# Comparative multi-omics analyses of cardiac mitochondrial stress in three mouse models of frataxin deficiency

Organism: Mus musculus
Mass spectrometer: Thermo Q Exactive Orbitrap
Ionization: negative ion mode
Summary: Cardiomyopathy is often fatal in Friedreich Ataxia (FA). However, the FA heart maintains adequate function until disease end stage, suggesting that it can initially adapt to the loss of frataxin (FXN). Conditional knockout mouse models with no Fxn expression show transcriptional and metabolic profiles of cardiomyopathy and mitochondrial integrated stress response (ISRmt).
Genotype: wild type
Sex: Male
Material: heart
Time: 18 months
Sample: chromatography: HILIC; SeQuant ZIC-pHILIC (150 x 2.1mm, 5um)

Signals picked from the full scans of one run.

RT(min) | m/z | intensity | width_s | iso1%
6.50 | 208.986 | 4.9e5 | 29 | 7
6.50 | 134.895 | 3.9e5 | 27 | -
6.50 | 96.970 | 2.5e5 | 26 | -
6.52 | 122.025 | 2.5e5 | 9 | -
6.63 | 299.006 | 2.1e5 | 33 | 9
6.69 | 229.048 | 2.0e5 | 15 | 10
6.73 | 253.093 | 1.4e6 | 14 | 9
6.73 | 89.024 | 1.2e6 | 128 | -
6.75 | 103.040 | 1.4e6 | 18 | 4
6.75 | 146.966 | 6.0e5 | 20 | -
6.78 | 193.072 | 1.9e5 | 14 | 8
6.84 | 164.072 | 4.8e6 | 15 | 10
6.90 | 89.024 | 1.2e6 | 5 | -
6.90 | 114.020 | 2.9e5 | 192 | -
6.92 | 128.035 | 2.2e6 | 159 | -
6.96 | 124.004 | 1.7e5 | 299 | -
7.01 | 262.129 | 2.6e5 | 14 | 15
7.01 | 218.140 | 1.7e5 | 14 | 9
7.03 | 158.118 | 6.8e5 | 15 | 9
7.05 | 130.087 | 1.0e7 | 14 | 6
7.05 | 202.108 | 3.8e5 | 15 | 10
7.07 | 180.033 | 2.4e5 | 11 | 6
7.07 | 132.012 | 2.1e5 | 12 | -
7.07 | 184.098 | 1.7e5 | 10 | 13
7.09 | 155.002 | 1.8e5 | 137 | -
7.23 | 437.214 | 4.5e5 | 11 | 21
7.23 | 254.080 | 2.5e5 | 15 | 10
7.23 | 303.050 | 1.6e5 | 15 | -
7.25 | 218.103 | 6.2e6 | 15 | 10
7.25 | 267.073 | 5.5e6 | 16 | 11
7.25 | 281.099 | 5.1e5 | 14 | 9
7.28 | 309.112 | 8.0e5 | 15 | 11
7.28 | 349.076 | 2.4e5 | 17 | 11
7.30 | 122.025 | 2.6e5 | 77 | -
7.36 | 117.019 | 1.2e6 | 147 | -
7.38 | 306.156 | 3.2e5 | 13 | 14
7.40 | 142.998 | 1.9e5 | 9 | -
7.42 | 89.024 | 1.3e6 | 44 | -
7.46 | 233.030 | 3.4e5 | 95 | -
7.53 | 299.006 | 2.3e5 | 38 | -
7.55 | 166.018 | 7.0e5 | 15 | 5
7.59 | 174.992 | 2.0e5 | 50 | -
7.72 | 181.050 | 2.4e5 | 14 | 11
7.74 | 142.998 | 2.6e5 | 59 | -
7.76 | 242.078 | 6.4e5 | 14 | 9
7.76 | 163.061 | 2.7e5 | 17 | 7
7.76 | 196.028 | 2.4e5 | 13 | -
7.76 | 190.036 | 1.6e5 | 68 | -
7.78 | 103.040 | 8.4e6 | 9 | 5
7.78 | 148.044 | 2.2e6 | 6 | 6
7.78 | 223.082 | 1.8e6 | 17 | 8
7.78 | 203.082 | 8.7e5 | 15 | 11
7.80 | 226.996 | 2.1e6 | 23 | 7
7.80 | 129.019 | 8.2e5 | 191 | -
7.80 | 208.986 | 4.6e5 | 41 | -
7.80 | 173.009 | 4.2e5 | 66 | 7
7.80 | 285.094 | 3.3e5 | 14 | -
7.80 | 199.038 | 2.8e5 | 15 | -
7.80 | 191.020 | 2.2e5 | 81 | -
7.82 | 258.075 | 3.3e5 | 14 | 10
7.82 | 226.012 | 2.9e5 | 43 | -
7.84 | 178.018 | 1.1e6 | 13 | 5
7.84 | 222.098 | 3.1e5 | 16 | 9
7.87 | 228.993 | 6.5e5 | 23 | -
7.89 | 160.061 | 1.8e5 | 14 | -
7.91 | 89.024 | 5.1e6 | 6 | -
7.93 | 75.009 | 5.5e5 | 156 | -
7.95 | 243.062 | 2.1e5 | 14 | -
7.97 | 122.025 | 2.7e5 | 12 | -
7.99 | 89.046 | 1.8e5 | 6 | -
8.03 | 90.027 | 5.7e6 | 5 | -
8.05 | 130.087 | 6.1e5 | 6 | -
8.05 | 89.001 | 5.2e5 | 5 | -
8.05 | 89.019 | 2.6e5 | 20 | -
8.09 | 89.024 | 2.7e8 | 6 | -
8.09 | 187.042 | 6.5e6 | 20 | 7
8.09 | 109.004 | 3.5e6 | 11 | -
8.09 | 186.045 | 1.6e6 | 20 | -
8.09 | 151.015 | 1.3e6 | 7 | -
8.09 | 221.012 | 3.8e5 | 14 | -
8.09 | 99.009 | 3.3e5 | 15 | -
8.09 | 307.035 | 3.1e5 | 15 | 15
8.12 | 112.051 | 1.2e6 | 9 | -
8.12 | 179.056 | 8.6e5 | 14 | 7
8.12 | 277.024 | 4.7e5 | 18 | -
8.12 | 125.001 | 3.7e5 | 17 | -
8.12 | 128.072 | 2.5e5 | 16 | -
8.12 | 291.057 | 1.8e5 | 16 | 21
8.14 | 89.022 | 2.3e6 | 12 | -
8.14 | 103.040 | 2.2e6 | 10 | -
8.14 | 201.038 | 1.1e6 | 17 | 7
8.14 | 89.002 | 1.0e6 | 16 | -
8.14 | 130.087 | 6.2e5 | 14 | -
8.14 | 71.014 | 2.0e5 | 21 | -
8.16 | 146.966 | 2.4e5 | 58 | -
8.18 | 89.024 | 2.8e8 | 9 | 4
8.18 | 122.025 | 2.4e5 | 9 | -
8.18 | 261.046 | 2.3e5 | 21 | -
8.20 | 109.004 | 3.5e6 | 6 | -
8.20 | 117.019 | 1.3e6 | 18 | -
8.20 | 87.009 | 9.5e5 | 98 | -
8.20 | 171.027 | 7.1e5 | 25 | -
8.20 | 115.021 | 1.9e5 | 21 | -
8.22 | 89.047 | 8.1e5 | 11 | -
8.22 | 247.013 | 6.0e5 | 25 | -
8.22 | 231.036 | 2.3e5 | 28 | -
8.22 | 89.140 | 2.0e5 | 14 | -
8.28 | 89.024 | 1.8e8 | 6 | -
8.28 | 151.015 | 1.5e6 | 136 | -
8.32 | 89.024 | 2.1e8 | 11 | -
8.32 | 165.077 | 4.4e5 | 14 | -
8.40 | 116.072 | 4.3e6 | 10 | 5
8.40 | 122.025 | 2.6e5 | 22 | -
8.42 | 253.031 | 2.3e5 | 34 | -
8.46 | 254.015 | 2.1e6 | 30 | 8
8.46 | 114.056 | 1.9e6 | 15 | 5
8.48 | 151.026 | 1.5e6 | 7 | -
8.48 | 89.002 | 4.4e5 | 12 | -
8.48 | 282.084 | 1.8e5 | 16 | -
8.50 | 130.087 | 5.6e5 | 22 | -
8.52 | 236.005 | 6.5e5 | 32 | -
8.55 | 151.061 | 2.5e5 | 18 | 6
8.57 | 146.966 | 2.3e6 | 22 | -
8.57 | 151.026 | 1.8e6 | 5 | 6
8.59 | 89.027 | 4.5e5 | 16 | -
8.59 | 214.022 | 3.2e5 | 20 | 8
8.59 | 222.134 | 1.8e5 | 16 | 10
8.61 | 89.047 | 1.8e5 | 16 | -
8.63 | 129.019 | 5.3e5 | 9 | -
8.63 | 287.161 | 4.6e5 | 15 | 14
8.67 | 219.977 | 2.6e5 | 23 | -
8.77 | 143.991 | 1.7e5 | 31 | -
8.79 | 112.052 | 1.3e6 | 67 | -
8.81 | 89.027 | 2.3e5 | 21 | -
8.83 | 223.093 | 2.3e5 | 11 | -
8.85 | 206.103 | 2.8e5 | 14 | 10
8.85 | 92.975 | 2.2e5 | 719 | -
8.87 | 220.119 | 4.0e6 | 14 | 10
8.87 | 146.082 | 1.9e6 | 15 | 7
8.87 | 218.140 | 2.4e5 | 14 | 13
8.89 | 196.074 | 2.0e5 | 15 | 7
8.91 | 226.012 | 1.6e5 | 15 | -
8.93 | 142.998 | 2.8e5 | 21 | -
8.93 | 199.072 | 1.7e5 | 13 | 9
8.96 | 146.046 | 7.0e5 | 15 | 5
8.96 | 208.986 | 3.0e5 | 18 | 9
8.96 | 144.030 | 2.0e5 | 20 | -
8.98 | 222.134 | 4.8e5 | 10 | 9
9.02 | 217.003 | 2.8e6 | 93 | 7
9.02 | 173.009 | 3.6e5 | 27 | 6
9.02 | 215.033 | 1.8e5 | 15 | -
9.04 | 180.067 | 1.7e6 | 15 | 10
9.06 | 226.996 | 1.3e6 | 25 | 8
9.06 | 99.009 | 3.4e5 | 108 | -
9.06 | 96.970 | 2.9e5 | 62 | -
9.08 | 180.088 | 6.0e6 | 17 | 6
9.08 | 117.019 | 1.5e6 | 53 | -
9.08 | 129.019 | 1.1e6 | 33 | -
9.08 | 89.027 | 1.6e5 | 17 | -
9.10 | 201.025 | 1.4e6 | 89 | 11
9.10 | 156.043 | 2.0e5 | 18 | -
9.10 | 166.072 | 1.8e5 | 18 | -
9.12 | 89.024 | 2.4e7 | 17 | -
9.12 | 141.017 | 2.8e6 | 105 | -
9.12 | 126.905 | 3.6e5 | 25 | -
9.14 | 299.006 | 2.6e5 | 47 | -
9.14 | 174.992 | 2.2e5 | 50 | -
9.16 | 102.020 | 7.8e5 | 17 | 4
9.16 | 146.966 | 3.6e5 | 42 | -
9.16 | 157.036 | 2.4e5 | 5 | -
9.18 | 189.040 | 1.5e6 | 14 | 8
9.20 | 124.991 | 3.4e6 | 14 | 2
9.22 | 135.971 | 3.4e5 | 89 | -
9.28 | 157.036 | 1.2e6 | 8 | -
9.35 | 157.036 | 1.3e6 | 13 | -
9.39 | 75.009 | 9.1e5 | 122 | -
9.45 | 217.048 | 3.4e5 | 18 | 6
9.48 | 181.072 | 5.4e5 | 17 | 7
9.60 | 89.024 | 1.4e7 | 9 | -
9.63 | 181.029 | 4.6e5 | 13 | 5
9.67 | 195.044 | 1.9e5 | 14 | -
9.73 | 252.066 | 2.8e5 | 14 | 10
9.73 | 784.148 | 1.9e5 | 13 | 39
9.75 | 215.033 | 1.2e6 | 11 | 6
9.78 | 129.019 | 9.5e5 | 45 | -
9.78 | 88.040 | 8.6e5 | 5 | -
9.78 | 242.052 | 3.9e5 | 14 | 7
9.78 | 155.002 | 2.4e5 | 108 | -
9.80 | 208.082 | 3.0e5 | 10 | 12
9.82 | 348.087 | 1.7e5 | 10 | 16
9.86 | 283.113 | 6.9e5 | 27 | -
9.86 | 149.045 | 1.7e5 | 11 | -
9.88 | 316.116 | 1.5e6 | 13 | 10
9.88 | 239.115 | 4.6e5 | 12 | 13
9.88 | 242.080 | 3.7e5 | 13 | 7
9.90 | 130.051 | 1.1e6 | 17 | 6
9.90 | 105.019 | 9.2e5 | 16 | 4
9.90 | 130.023 | 1.8e5 | 11 | -
9.92 | 88.040 | 2.7e7 | 6 | 3
9.94 | 387.165 | 6.7e5 | 13 | 15
9.94 | 310.125 | 6.0e5 | 23 | 12
9.94 | 118.051 | 3.3e5 | 4 | -
9.94 | 139.984 | 2.5e5 | 13 | -
9.94 | 302.055 | 2.3e5 | 13 | 10
9.96 | 88.038 | 2.7e5 | 18 | -
9.96 | 523.270 | 1.8e5 | 16 | 20
10.00 | 130.062 | 4.6e7 | 17 | 5
10.00 | 261.131 | 2.7e6 | 14 | 9
10.00 | 89.044 | 1.0e6 | 18 | -
10.00 | 392.201 | 1.0e6 | 12 | 13
10.00 | 212.065 | 3.4e5 | 30 | 9
10.00 | 209.030 | 2.5e5 | 31 | -
10.00 | 107.996 | 2.2e5 | 23 | -
10.02 | 88.040 | 3.1e7 | 5 | 0
10.02 | 131.059 | 5.0e5 | 17 | -
10.02 | 101.024 | 4.9e5 | 8 | -
10.02 | 166.039 | 4.1e5 | 17 | 5
10.02 | 131.046 | 3.9e5 | 11 | -
10.02 | 654.339 | 3.7e5 | 17 | 29
10.02 | 785.408 | 2.5e5 | 16 | 33
10.06 | 130.066 | 2.4e5 | 17 | -
10.08 | 88.040 | 3.0e7 | 12 | 0
10.08 | 89.024 | 1.1e7 | 7 | 3
10.08 | 103.040 | 5.0e5 | 451 | -
10.08 | 359.150 | 1.8e5 | 16 | 13
10.12 | 154.062 | 1.4e7 | 14 | 7
10.12 | 125.018 | 1.3e6 | 11 | -
10.12 | 298.114 | 9.7e5 | 13 | 13
10.12 | 228.081 | 6.7e5 | 17 | 11
10.12 | 72.009 | 1.6e5 | 13 | -
10.14 | 112.052 | 2.3e7 | 31 | 5
10.14 | 118.051 | 1.4e7 | 13 | 4
10.14 | 122.025 | 3.2e5 | 124 | -
10.14 | 113.049 | 2.6e5 | 25 | -
10.16 | 89.024 | 1.0e7 | 5 | -
10.16 | 117.019 | 1.7e6 | 69 | -
10.16 | 88.004 | 1.0e6 | 290 | -
10.16 | 101.024 | 5.6e5 | 18 | 5
10.16 | 112.999 | 4.3e5 | 186 | -
10.16 | 367.105 | 2.3e5 | 13 | 16
10.18 | 179.056 | 8.2e5 | 39 | -
10.18 | 334.125 | 4.3e5 | 13 | 14
10.20 | 110.036 | 4.4e5 | 34 | -
10.20 | 307.113 | 1.7e5 | 8 | 17
10.22 | 113.024 | 3.0e5 | 45 | 7
10.22 | 161.045 | 1.7e5 | 39 | -
10.24 | 126.031 | 9.3e5 | 18 | -
10.24 | 143.035 | 3.0e5 | 728 | -
10.24 | 287.052 | 2.2e5 | 13 | -
10.26 | 245.043 | 5.1e6 | 10 | 7
10.26 | 215.033 | 1.0e6 | 11 | 7
10.26 | 99.009 | 2.8e5 | 36 | -
10.26 | 242.052 | 2.7e5 | 11 | -
10.28 | 124.007 | 2.4e6 | 4 | -
10.28 | 141.017 | 1.5e6 | 28 | -
10.28 | 129.019 | 1.1e6 | 37 | -
10.28 | 226.996 | 3.0e5 | 10 | -
10.30 | 155.001 | 2.8e5 | 65 | -
10.32 | 135.030 | 3.9e6 | 22 | 4
10.32 | 108.012 | 1.2e6 | 10 | 3
10.32 | 165.040 | 3.5e5 | 12 | -
10.34 | 167.021 | 1.6e6 | 8 | 5
10.34 | 271.004 | 5.6e5 | 32 | -
10.36 | 292.036 | 1.0e6 | 8 | 8
10.36 | 126.030 | 8.6e5 | 25 | -
10.36 | 79.957 | 2.9e5 | 4 | -
10.38 | 116.035 | 5.3e5 | 16 | -
10.42 | 124.001 | 1.5e6 | 11 | -
10.42 | 124.000 | 5.0e5 | 12 | -
10.46 | 123.972 | 6.2e5 | 5 | -
10.48 | 75.009 | 7.2e5 | 8 | -
10.50 | 249.022 | 4.5e7 | 14 | 4
10.50 | 499.051 | 6.8e6 | 13 | 13
10.50 | 124.012 | 2.9e6 | 15 | 11
10.50 | 624.065 | 2.2e6 | 13 | 19
10.50 | 88.040 | 1.7e6 | 42 | -
10.50 | 749.079 | 1.5e6 | 13 | 21
10.50 | 123.970 | 1.2e6 | 9 | -
10.50 | 874.093 | 1.2e6 | 13 | 35
10.50 | 124.016 | 3.8e5 | 14 | -
10.50 | 811.586 | 2.3e5 | 13 | 57
10.50 | 874.593 | 1.8e5 | 9 | 66
10.52 | 125.010 | 8.5e6 | 16 | -
10.52 | 145.054 | 2.9e5 | 4 | -
10.52 | 936.600 | 2.0e5 | 19 | 67
10.54 | 124.007 | 3.7e8 | 16 | 0
10.54 | 89.024 | 7.5e6 | 5 | -
10.54 | 79.957 | 1.9e6 | 15 | -
10.54 | 125.004 | 1.3e6 | 15 | 9
10.54 | 249.011 | 2.4e5 | 14 | -
10.54 | 937.599 | 2.1e5 | 11 | 44
10.56 | 125.006 | 2.9e6 | 16 | -
10.56 | 270.076 | 8.4e5 | 14 | 11
10.56 | 374.036 | 5.7e5 | 12 | -
10.56 | 251.026 | 5.1e5 | 13 | -
10.56 | 999.107 | 5.1e5 | 15 | -
10.56 | 145.055 | 3.9e5 | 5 | -
10.56 | 249.008 | 3.2e5 | 14 | -
10.56 | 206.010 | 2.2e5 | 26 | -
10.56 | 106.981 | 2.0e5 | 12 | -
10.58 | 124.003 | 2.7e6 | 14 | -
10.58 | 127.051 | 1.9e6 | 13 | -
10.58 | 124.044 | 1.0e6 | 9 | -
10.58 | 123.972 | 9.9e5 | 8 | -
10.60 | 145.062 | 5.9e7 | 17 | 0
10.60 | 146.065 | 3.3e6 | 15 | 2
10.60 | 75.009 | 7.3e5 | 8 | -
10.62 | 89.024 | 7.8e6 | 7 | -
10.62 | 146.059 | 4.8e5 | 15 | -
10.62 | 403.555 | 1.9e5 | 19 | 31
10.64 | 133.052 | 3.8e5 | 352 | -
10.66 | 125.035 | 2.2e5 | 20 | -
10.68 | 124.043 | 4.4e5 | 6 | -
10.68 | 145.056 | 3.5e5 | 12 | -
10.76 | 74.025 | 1.8e6 | 5 | -
10.76 | 141.017 | 9.8e5 | 5 | -
10.76 | 468.139 | 3.0e5 | 10 | 17
10.78 | 75.009 | 7.7e5 | 27 | -
10.78 | 119.976 | 4.4e5 | 18 | -
10.78 | 208.986 | 1.6e5 | 22 | -
10.80 | 181.038 | 2.4e5 | 12 | -
10.80 | 181.966 | 1.7e5 | 16 | -
10.80 | 242.034 | 1.6e5 | 10 | -
10.82 | 787.115 | 6.3e5 | 11 | 26
10.82 | 166.029 | 1.8e5 | 17 | -
10.84 | 662.101 | 2.7e6 | 13 | 24
10.84 | 379.101 | 9.1e5 | 9 | 13
10.84 | 179.056 | 8.5e5 | 12 | 7
10.84 | 114.019 | 6.2e5 | 18 | -
10.84 | 294.083 | 2.3e5 | 10 | -
10.86 | 131.046 | 9.1e6 | 12 | 5
10.86 | 540.053 | 1.2e6 | 11 | 19
10.86 | 113.036 | 8.1e5 | 12 | 5
10.88 | 89.024 | 7.2e6 | 25 | -
10.88 | 698.078 | 1.6e6 | 11 | 26
10.88 | 173.009 | 9.1e5 | 17 | 7
10.88 | 135.030 | 7.4e5 | 19 | 5
10.88 | 576.030 | 6.0e5 | 10 | 18
10.88 | 167.023 | 2.2e5 | 10 | -
10.88 | 311.038 | 1.8e5 | 11 | -
10.88 | 211.001 | 1.7e5 | 10 | -
10.90 | 195.051 | 2.8e6 | 15 | 7
10.90 | 226.996 | 1.0e6 | 19 | -
10.90 | 209.030 | 3.5e5 | 22 | -
10.90 | 228.993 | 3.5e5 | 19 | -
10.90 | 122.025 | 3.0e5 | 21 | -
10.90 | 130.957 | 2.8e5 | 12 | -
10.90 | 720.060 | 1.8e5 | 11 | 23
10.90 | 331.072 | 1.7e5 | 13 | -
10.90 | 275.054 | 1.7e5 | 13 | -
10.92 | 74.025 | 5.5e6 | 16 | -
10.92 | 225.099 | 1.3e6 | 11 | 10
10.92 | 208.934 | 8.6e5 | 10 | -
10.92 | 377.085 | 8.6e5 | 12 | 13
10.92 | 154.062 | 4.7e5 | 17 | 8
10.92 | 318.076 | 4.5e5 | 9 | 14
10.92 | 210.931 | 3.1e5 | 11 | -
10.92 | 146.046 | 2.7e5 | 15 | -
10.92 | 307.114 | 2.0e5 | 17 | 13
10.92 | 125.001 | 1.7e5 | 13 | -
10.92 | 229.083 | 1.6e5 | 13 | -
10.94 | 104.035 | 3.6e6 | 5 | 5
10.94 | 165.040 | 2.4e6 | 12 | 5
10.94 | 101.024 | 4.9e5 | 42 | -
10.94 | 133.014 | 2.0e5 | 39 | -
10.96 | 96.970 | 2.1e6 | 17 | -
10.96 | 214.048 | 1.8e6 | 11 | 5
10.96 | 98.967 | 7.5e5 | 18 | -
10.96 | 145.014 | 5.0e5 | 22 | 7
10.98 | 191.020 | 2.0e6 | 23 | 8
10.98 | 134.895 | 1.4e6 | 23 | -
10.98 | 80.917 | 4.5e5 | 12 | -
10.98 | 136.891 | 4.3e5 | 23 | -
10.98 | 78.919 | 4.1e5 | 12 | -
10.98 | 99.009 | 3.2e5 | 24 | -
10.98 | 305.045 | 2.6e5 | 19 | -
10.98 | 161.009 | 1.7e5 | 19 | -
10.98 | 135.895 | 1.6e5 | 22 | -
11.00 | 424.033 | 4.0e5 | 8 | 12
11.00 | 210.065 | 3.9e5 | 8 | -
11.00 | 110.025 | 3.6e5 | 28 | -
11.00 | 254.015 | 1.9e5 | 7 | -
11.00 | 256.012 | 1.9e5 | 7 | -
11.02 | 471.070 | 4.9e5 | 8 | 10
11.02 | 404.014 | 2.8e5 | 10 | -
11.02 | 360.087 | 2.3e5 | 11 | -
11.02 | 561.111 | 1.7e5 | 7 | -
11.04 | 425.982 | 2.6e5 | 7 | -
11.04 | 427.979 | 2.3e5 | 7 | -
11.04 | 521.151 | 2.2e5 | 16 | 25
11.04 | 382.033 | 1.7e5 | 11 | -
11.06 | 110.025 | 3.3e5 | 5 | -
11.06 | 77.016 | 2.3e5 | 5 | -
11.06 | 175.092 | 1.7e5 | 19 | -
11.08 | 664.117 | 6.4e6 | 13 | 24
11.08 | 73.794 | 2.7e5 | 13 | -
11.10 | 538.082 | 4.2e5 | 12 | 21
11.10 | 86.516 | 1.8e5 | 7 | -
11.12 | 693.118 | 5.5e6 | 13 | 26
11.12 | 174.088 | 2.6e6 | 19 | -
